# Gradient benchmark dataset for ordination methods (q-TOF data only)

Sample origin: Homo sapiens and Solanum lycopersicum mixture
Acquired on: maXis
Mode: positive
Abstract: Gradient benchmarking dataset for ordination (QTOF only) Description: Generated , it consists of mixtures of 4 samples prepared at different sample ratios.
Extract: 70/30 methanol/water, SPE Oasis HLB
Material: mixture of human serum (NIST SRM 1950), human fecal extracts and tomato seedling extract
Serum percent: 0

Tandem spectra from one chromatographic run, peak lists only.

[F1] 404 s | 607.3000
(381.2959 999)
(382.2965 257)
(548.2422 246)
(509.3468 125)
(341.0532 110)
(248.9954 90)
(230.9921 78)
(184.0411 76)
(547.2205 75)
(550.2425 70)
(549.2498 60)
(223.0916 57)
(566.2677 48)
(175.0656 47)
(503.2500 47)
(291.2080 46)
(156.0430 45)
(277.1395 44)
(342.0558 43)
(584.2623 43)
(565.2495 42)
(146.9702 42)
(423.3148 42)
(554.2928 42)
(250.0034 41)
(282.9753 41)
(569.2811 40)

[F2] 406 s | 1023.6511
(494.3268 999)
(512.3345 569)
(495.3301 286)
(341.2859 214)
(513.3392 150)
(323.2770 84)
(496.3265 53)
(514.3448 44)
(342.2921 41)

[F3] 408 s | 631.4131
(353.2004 999)
(335.1887 269)
(354.2054 202)
(271.1192 98)
(371.2100 93)
(253.1108 63)
(269.1066 61)
(319.2209 31)
(235.1019 31)
(287.1154 30)

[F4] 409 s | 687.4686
(391.2451 999)
(319.2246 360)
(392.2469 174)
(320.2243 105)
(331.2208 48)

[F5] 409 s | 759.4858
(391.2462 999)
(392.2481 280)
(184.0734 164)
(463.2135 71)
(331.2295 59)
(337.2741 51)
(335.2566 44)
(393.2516 36)
(109.0987 33)
(353.2013 32)

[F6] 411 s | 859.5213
(391.2488 999)
(244.1283 783)
(111.0798 713)
(271.1994 706)
(551.2741 692)
(197.0461 678)
(255.1573 657)
(521.2244 622)
(204.9818 615)
(143.1217 587)
(145.0600 587)
(857.4509 559)
(857.5391 552)
(595.3126 538)

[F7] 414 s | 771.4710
(391.2592 999)
(184.0748 826)
(97.0260 799)
(271.1123 786)
(392.2430 719)
(473.2423 653)
(89.0604 639)
(343.1413 580)
(477.2861 553)
(329.1916 546)
(665.3625 540)
(347.1967 519)
(347.2404 519)
(354.1956 519)

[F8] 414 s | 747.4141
(519.2905 999)
(469.2049 760)
(520.2991 340)
(335.2609 326)
(291.2301 310)
(251.1251 272)
(357.2743 247)
(745.4329 197)
(470.2114 181)
(391.2474 178)
(497.2986 164)
(133.0868 154)
(267.0887 146)
(243.2153 145)
(211.1271 141)
(161.1279 140)
(521.3088 134)
(212.1345 127)
(465.2101 125)
(489.3542 123)
(243.0801 118)
(313.2713 113)
(247.2074 110)
(184.0779 107)
(471.3117 107)
(250.1273 104)
(316.3134 104)
(335.1852 104)

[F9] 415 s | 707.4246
(335.2572 999)
(211.1319 916)
(193.1219 759)
(545.3830 424)
(285.1673 265)
(267.1579 264)
(336.2574 213)
(429.2120 188)
(353.1988 144)
(546.3857 133)
(193.0873 117)
(261.2182 115)
(135.1145 112)
(147.1167 106)
(107.0860 105)
(119.0848 105)
(157.1000 98)
(391.2393 95)
(212.1301 90)
(339.1356 90)
(194.1260 82)
(689.4231 79)
(149.0975 78)
(268.1657 77)
(109.0286 70)
(335.1718 69)
(165.1276 68)
(175.1095 66)

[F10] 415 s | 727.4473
(335.2600 999)
(193.1230 802)
(211.1333 648)
(285.1705 625)
(391.2441 485)
(545.3795 458)
(336.2622 437)
(467.3726 367)
(267.1618 251)
(212.1340 242)
(95.0873 215)
(546.3996 152)
(161.1335 146)
(261.2158 145)
(137.0630 137)
(392.2431 129)
(109.1016 127)
(151.1085 119)
(335.2106 117)
(353.1656 113)
(147.1157 110)
(137.0959 108)
(349.1994 108)
(491.1595 107)
(359.2307 105)
(259.2100 104)
(361.2320 104)
(547.3915 93)

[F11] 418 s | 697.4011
(361.2713 999)
(362.2719 317)
(639.4131 242)
(449.2581 207)
(359.2527 110)
(363.2447 102)
(359.2202 92)
(184.0745 88)
(135.1121 74)
(357.2705 74)
(431.2544 72)
(105.0712 69)
(237.1116 67)
(337.2103 65)
(321.2220 64)
(357.2391 62)
(315.1878 60)
(139.0737 58)
(339.2613 58)
(339.2268 56)
(239.0678 55)
(391.2319 54)
(529.7819 54)
(273.2204 52)

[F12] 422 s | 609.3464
(551.3606 999)
(285.1003 398)
(247.0929 216)
(213.0715 170)
(317.1717 160)
(307.0822 157)
(496.3108 152)
(552.3623 141)
(121.1034 130)
(271.2070 125)
(283.1228 120)
(331.1093 116)
(220.1100 114)
(229.9715 114)
(506.3495 112)
(99.0826 111)
(149.1336 111)
(172.9994 109)
(240.0984 107)
(280.1249 107)
(293.1438 107)

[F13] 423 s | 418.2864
(136.0379 999)
(152.0320 316)
(218.0807 225)
(339.2200 210)
(154.0487 131)
(204.0654 120)
(180.0280 114)
(260.1270 114)
(108.0417 112)
(137.0390 94)
(400.2838 91)
(236.0910 85)
(250.1130 77)
(134.0222 77)
(232.1037 74)
(359.2558 71)
(222.0739 71)
(164.0341 68)
(190.0515 66)
(246.1137 65)
(293.1421 60)
(357.2353 58)
(316.1905 56)
(334.2059 48)
(234.1150 48)
(131.0832 45)
(317.2452 45)
(265.2476 43)

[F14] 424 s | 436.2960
(136.0381 999)
(418.2944 785)
(152.0338 344)
(400.2827 307)
(154.0477 260)
(218.0808 215)
(419.2961 212)
(232.0975 165)
(236.0918 165)
(264.1206 152)
(204.0639 132)
(250.1077 125)
(222.0751 118)
(259.0624 106)
(180.0279 105)
(260.1285 102)
(401.2858 99)
(278.1380 98)
(108.0422 96)
(246.1125 89)
(334.2013 86)
(320.1830 85)
(137.0434 82)
(247.2394 81)
(292.1523 79)
(135.1178 71)
(288.1576 64)
(330.2059 63)

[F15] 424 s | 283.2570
(107.0845 999)
(121.0998 737)
(93.0684 624)
(135.1151 565)
(95.0842 487)
(97.0630 444)
(109.1001 425)
(149.1304 417)
(97.0989 286)
(111.0784 252)
(163.1468 225)
(177.1624 162)
(123.1148 142)
(153.1247 138)
(125.0941 135)
(247.2416 128)
(191.1790 127)
(91.0520 126)
(139.1091 113)
(111.1161 94)
(79.0532 87)
(81.0669 87)
(105.0698 82)
(195.1737 75)
(181.1588 71)
(205.1956 71)
(108.0872 69)
(122.1038 68)

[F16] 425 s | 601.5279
(265.2519 999)
(247.2412 756)
(283.2625 699)
(266.2556 199)
(149.1314 188)
(163.1476 177)
(135.1158 172)
(153.1263 171)
(177.1629 165)
(139.1103 158)
(181.1580 157)
(248.2448 156)
(195.1735 152)
(167.1420 144)
(284.2657 144)
(191.1785 134)
(209.1896 125)
(125.0947 96)
(213.1839 93)
(199.1685 93)
(121.0994 87)
(185.1526 83)
(227.2001 76)
(171.1370 72)
(143.1054 63)
(157.1214 62)
(111.1154 62)
(109.0991 58)

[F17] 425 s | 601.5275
(265.2520 999)
(247.2414 773)
(283.2623 632)
(149.1313 212)
(163.1472 201)
(266.2553 201)
(135.1153 189)
(153.1266 177)
(177.1629 173)
(139.1106 164)
(181.1578 157)
(167.1421 153)
(195.1735 151)
(248.2449 147)
(191.1786 142)
(284.2661 136)
(209.1893 117)
(121.0998 108)
(125.0947 106)
(199.1687 100)
(213.1842 87)
(185.1528 85)
(227.1997 74)
(109.0995 72)
(97.0997 69)
(157.1216 68)
(171.1372 67)
(111.1153 62)

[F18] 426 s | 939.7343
(639.4861 999)
(357.2307 437)
(640.4895 355)
(339.2199 155)
(375.2415 101)
(358.2341 81)
(641.4919 77)

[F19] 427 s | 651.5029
(351.2499 999)
(352.2531 195)
(323.2554 120)

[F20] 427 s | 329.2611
(95.0835 999)
(109.0997 461)
(93.0686 259)
(121.0989 236)
(135.1146 200)
(107.0845 199)
(240.2697 140)
(149.1304 106)
(119.0854 100)
(96.0864 100)
(81.0689 96)
(91.0524 91)
(163.1479 72)
(123.1140 69)
(251.2347 69)
(110.0971 65)
(108.0896 53)
(233.2235 48)
(97.0970 44)
(117.0683 40)
(98.1031 33)
(106.0693 33)
(137.1317 30)

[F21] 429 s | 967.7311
(667.4805 999)
(357.2305 569)
(668.4864 393)
(639.4852 307)
(339.2207 168)
(375.2428 150)
(358.2335 119)
(640.4908 113)
(669.4875 84)

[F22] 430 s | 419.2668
(155.0107 999)
(339.2219 580)
(137.0592 482)
(98.9812 469)
(359.2513 278)
(317.2438 260)
(321.2087 251)
(109.1012 246)
(197.0664 238)
(357.2304 238)
(361.2759 218)
(149.1317 187)
(183.0333 184)
(163.0782 164)
(204.0664 160)
(295.1524 159)
(135.1191 157)
(199.0278 157)
(165.0907 156)
(136.0377 154)
(232.0944 148)
(341.2403 146)
(81.0454 139)
(340.2173 137)
(342.2435 137)
(149.0946 132)
(362.2287 131)
(183.0614 126)

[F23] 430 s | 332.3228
(240.2658 999)
(91.0530 407)
(119.0844 196)
(241.2696 192)
(92.0597 45)
(242.2762 45)
(85.0993 39)
(94.0715 39)
(135.1132 38)
(285.1968 36)
(81.0673 35)
(83.0492 32)
(201.1712 31)
(129.0652 30)
(251.1463 30)
(307.1892 30)

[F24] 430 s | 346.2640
(179.1426 999)
(123.0782 223)
(295.1965 105)
(187.0779 89)
(151.0714 81)
(193.1553 74)
(109.0644 62)
(135.0744 61)
(98.9728 57)
(150.9691 55)

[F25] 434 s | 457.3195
(165.0899 999)
(455.3253 721)
(295.1967 430)
(321.2881 376)
(183.0385 332)
(115.0359 287)
(313.2775 237)
(107.0819 231)
(219.0023 195)
(415.3163 186)
(283.2369 166)
(227.1757 160)
(123.1160 154)
(313.2073 151)
(98.9777 149)
(352.1689 149)
(314.2781 148)
(401.2843 148)
(321.2059 146)
(149.0904 141)
(161.1315 137)
(148.9962 126)
(167.0351 126)
(268.2914 125)
(163.0788 123)
(255.1799 123)
(171.1156 120)
(121.0971 118)

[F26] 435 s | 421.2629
(155.0098 999)
(98.9821 469)
(183.0400 368)
(137.0594 100)
(419.2755 71)
(138.0612 70)
(156.0134 59)
(105.0644 56)
(184.0459 53)
(139.0613 41)
(295.1981 40)
(161.1292 38)
(202.1689 35)
(177.0980 34)
(149.1218 33)
(289.2184 33)
(357.2327 32)

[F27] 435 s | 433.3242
(161.1313 999)
(289.2140 865)
(253.1943 297)
(290.2166 165)
(271.2024 148)
(162.1346 132)
(179.1068 128)
(177.0894 100)
(254.1994 84)
(159.1200 79)
(121.1020 74)
(272.2102 74)
(193.1257 71)
(189.0042 59)
(91.0542 56)
(137.0658 53)
(145.0988 51)
(119.0854 50)
(131.0849 50)
(201.1629 49)
(147.1125 49)
(161.0936 46)
(335.1801 43)
(213.1645 42)
(157.1035 42)
(317.1833 41)
(107.0856 41)
(135.1168 41)

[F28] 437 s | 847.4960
(313.2739 999)
(519.2881 747)
(569.2930 629)
(273.1474 346)
(845.4996 344)
(570.3006 275)
(415.2410 261)
(235.1276 259)
(547.3830 226)
(275.1945 212)
(309.1711 208)
(351.2146 208)
(181.0842 204)
(333.1437 202)
(301.1366 199)
(308.1600 195)
(844.4830 193)
(195.0957 185)
(301.0529 169)
(455.3313 167)
(553.2781 167)
(254.1526 161)
(147.1178 157)
(289.1620 157)
(535.1652 157)
(535.2805 157)
(253.1437 151)

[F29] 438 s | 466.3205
(294.3146 999)
(295.3192 219)
(312.3271 135)
(155.0108 90)
(313.3236 61)
(392.2970 56)
(466.3259 56)
(463.2993 42)

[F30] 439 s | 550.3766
(184.0729 999)
(124.9974 146)
(104.1065 124)
(550.3824 92)
(367.3125 65)
(185.0781 65)
(105.1059 55)
(86.0958 52)
(388.2504 43)
(533.3732 42)
(163.0697 40)
(163.0144 39)
(532.3740 38)
(95.0847 33)
(147.0708 31)
(250.1692 31)

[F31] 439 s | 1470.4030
(280.1282 999)
(120.0798 253)
(427.1933 233)
(263.1030 224)
(512.2091 220)
(341.1429 204)
(254.1111 188)
(295.1399 179)
(455.1908 176)
(133.0582 163)
(473.1945 143)
(659.2784 139)
(431.2603 133)
(267.1506 125)
(281.1281 125)
(365.1507 111)
(425.1930 105)
(359.1548 100)
(660.2799 99)
(126.0585 98)
(938.3969 97)
(272.1216 92)
(590.2615 88)
(397.2721 84)
(625.2982 83)
(545.3469 83)
(360.2276 81)
(704.2997 80)

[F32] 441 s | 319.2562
(113.0583 999)
(95.0472 374)
(91.0529 176)
(165.0912 145)
(95.0829 136)
(131.0859 135)
(133.0990 77)
(114.0654 73)
(145.1007 64)
(119.0839 64)
(147.1154 63)
(107.0882 61)
(93.0687 61)
(139.0742 58)
(143.0841 55)
(105.0673 52)
(117.0714 50)
(115.0561 49)
(223.1696 42)
(171.1191 42)
(121.0669 41)
(123.0780 40)
(199.1485 39)
(121.1022 39)
(201.1571 39)
(137.0939 38)
(211.1457 37)
(130.0785 36)

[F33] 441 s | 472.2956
(196.0597 999)
(178.0485 519)
(372.2511 114)
(160.0396 100)
(179.0514 99)
(197.0619 98)
(238.0721 64)
(220.0617 56)
(134.0626 46)
(454.2929 45)
(153.0407 45)
(354.2410 45)
(242.1157 39)

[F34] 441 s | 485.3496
(321.2754 999)
(322.2835 130)
(170.9825 99)
(188.0708 99)
(483.3412 92)
(144.0821 89)
(197.0785 76)
(190.9533 70)
(159.0905 68)
(445.2658 64)
(188.1176 63)
(186.0616 61)
(209.0759 57)

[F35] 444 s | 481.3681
(144.0798 999)
(203.1167 105)
(156.0829 105)
(145.0814 97)
(174.0872 81)
(204.1238 56)
(160.0748 55)
(350.3035 55)
(146.0879 45)
(132.0771 38)
(186.0908 37)

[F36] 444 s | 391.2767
(137.0589 999)
(177.0894 701)
(165.0909 341)
(191.1040 209)
(163.0762 148)
(138.0633 112)
(178.0941 42)
(225.0401 40)
(373.2695 38)
(146.0671 37)
(122.0728 34)
(150.0654 33)
(121.0620 32)
(147.0785 32)
(138.0984 31)

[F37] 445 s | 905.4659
(681.3463 999)
(627.2609 886)
(682.3525 730)
(335.2646 650)
(743.4308 596)
(313.2686 553)
(743.4745 521)
(155.0055 467)
(554.9378 467)
(281.1764 462)
(549.7137 462)
(345.0649 451)

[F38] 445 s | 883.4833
(335.2581 999)
(541.3890 903)
(281.1738 508)
(207.1388 308)
(542.3979 268)
(336.2609 198)
(171.1160 134)
(282.1790 106)
(261.2209 101)
(543.3972 83)
(109.0981 61)
(189.1262 61)
(485.3617 48)
(337.2580 47)
(135.1181 45)
(145.1000 41)
(541.3304 41)
(91.0533 39)
(335.2008 35)
(208.1498 34)
(283.1746 34)
(486.3637 34)
(133.0992 32)
(119.0796 31)
(94.0675 31)

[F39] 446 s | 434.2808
(136.0379 999)
(154.0492 343)
(141.1269 170)
(123.1154 107)
(109.1000 98)
(137.0414 86)
(253.2518 74)
(133.1005 73)
(107.0834 72)
(108.0419 69)
(416.2809 65)
(95.0856 63)
(276.1587 63)
(245.2254 62)
(235.2407 53)
(199.1125 53)
(161.1286 47)
(135.1179 46)
(169.1598 44)
(299.2547 42)
(124.1214 38)
(398.2737 38)
(175.1452 34)
(121.1012 33)
(137.1337 33)
(155.0516 31)

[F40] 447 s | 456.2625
(438.2589 999)
(439.2730 224)
(440.2704 140)
(123.1101 96)
(268.0576 87)
(313.2704 81)
(105.9575 72)
(165.0984 72)
(135.1171 68)
(446.2610 67)
(439.2331 65)
(187.1131 58)
(237.1141 58)

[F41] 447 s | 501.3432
(333.2118 999)
(334.2201 560)
(367.1691 517)
(315.2019 457)
(209.1162 442)
(321.2830 429)
(337.2774 382)
(483.3224 376)
(499.3352 376)
(107.0855 338)
(457.9784 332)
(98.9648 329)
(257.1232 301)
(393.9717 285)
(335.2560 279)
(91.0535 263)
(360.2576 263)
(159.1228 254)
(165.1658 250)
(309.1550 244)

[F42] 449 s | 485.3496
(321.2769 999)
(355.2146 261)
(322.2767 246)
(337.2055 117)
(356.2183 100)
(209.0771 45)
(483.3489 38)
(338.2024 36)
(339.2836 32)
(237.1125 32)
(147.1100 32)

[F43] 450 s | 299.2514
(109.1000 999)
(95.0844 915)
(123.1157 813)
(133.1000 675)
(107.0851 579)
(141.1251 519)
(105.0683 458)
(119.0856 379)
(81.0667 310)
(91.0518 291)
(147.1137 285)
(93.0685 272)
(245.2246 272)
(175.1489 233)
(161.1284 220)
(235.2380 212)
(253.2514 212)
(183.1712 199)
(121.0995 169)
(151.1473 144)
(137.1316 143)
(79.0492 135)
(97.0975 133)
(120.0856 106)
(135.1148 103)
(77.0359 101)
(169.1562 91)
(106.0754 78)

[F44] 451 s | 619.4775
(321.2394 999)
(322.2427 196)
(540.0067 67)

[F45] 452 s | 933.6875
(635.4550 999)
(636.4585 364)
(355.2154 357)
(373.2253 104)
(637.4606 82)
(337.2047 82)
(356.2175 65)

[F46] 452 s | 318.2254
(95.0831 999)
(109.0972 973)
(91.0551 512)
(131.0834 490)
(107.0823 427)
(199.1491 384)
(213.0770 378)
(201.1136 358)
(141.1219 355)
(189.0769 346)
(95.0492 338)
(162.1291 312)
(254.2538 303)
(231.1226 269)
(96.0891 260)
(179.0608 252)
(187.0438 249)
(167.1110 240)
(235.2418 238)
(193.1514 226)
(215.0948 226)
(219.1304 226)

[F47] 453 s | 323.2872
(95.0844 999)
(121.0985 883)
(93.0677 873)
(109.0999 748)
(107.0838 580)
(105.0677 512)
(133.0999 444)
(91.0534 439)
(135.1147 433)
(119.0849 378)
(147.1177 377)
(149.1307 363)
(321.2365 315)
(81.0675 236)
(123.1156 227)
(79.0526 206)
(137.1310 171)
(97.0971 166)
(191.1792 158)
(175.1456 148)
(161.1301 146)
(287.2754 122)
(113.0580 121)
(177.1644 118)
(205.1936 105)
(120.0891 98)
(111.0794 96)
(137.0966 95)

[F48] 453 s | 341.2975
(121.1004 999)
(95.0836 972)
(135.1154 750)
(109.0996 698)
(107.0831 625)
(93.0683 564)
(105.0687 507)
(133.0991 402)
(119.0838 400)
(91.0521 396)
(147.1149 385)
(161.1309 257)
(123.1158 253)
(149.1338 194)
(81.0682 187)
(175.1457 139)
(122.1024 116)
(323.2938 111)
(97.1004 110)
(108.0897 109)
(96.0886 105)
(287.2745 94)
(189.1624 93)
(79.0509 93)
(163.1460 77)
(110.1019 69)
(94.0715 66)
(97.0624 63)

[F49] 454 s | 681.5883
(323.2938 999)
(287.2733 686)
(121.0994 580)
(135.1158 563)
(305.2829 424)
(109.0993 399)
(95.0838 388)
(175.1471 278)
(161.1316 274)
(149.1318 268)
(324.2972 239)
(205.1942 237)
(133.1000 214)
(147.1149 201)
(123.1156 196)
(107.0845 189)
(191.1786 169)
(93.0684 152)
(189.1635 150)
(163.1474 141)
(137.1309 140)
(288.2760 136)
(177.1624 110)
(119.0839 102)
(165.1639 102)
(151.1474 97)
(355.2160 96)
(247.2409 91)

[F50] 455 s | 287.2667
(121.0999 999)
(135.1156 543)
(119.0840 475)
(147.1164 470)
(107.0838 455)
(105.0687 448)
(93.0686 411)
(133.1007 383)
(161.1315 280)
(91.0520 227)
(205.1938 215)
(149.1361 190)
(109.1002 179)
(175.1437 172)
(95.0837 169)
(189.1644 155)
(177.1616 152)
(191.1781 119)
(203.1784 111)
(217.1975 110)
(117.0667 96)
(134.1032 82)
(120.0931 81)
(148.1174 72)
(108.0903 68)
(192.1791 65)
(231.2131 65)
(163.1451 63)

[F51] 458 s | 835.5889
(485.3590 999)
(373.2362 548)
(484.3511 473)
(486.3645 317)
(833.4988 119)
(374.2409 111)
(321.2769 89)
(184.0702 63)
(355.2121 60)
(322.2776 50)
(323.1056 45)
(220.9293 44)
(379.2438 41)
(485.2393 38)
(497.3283 38)
(313.2761 38)
(373.1755 38)
(165.0899 36)
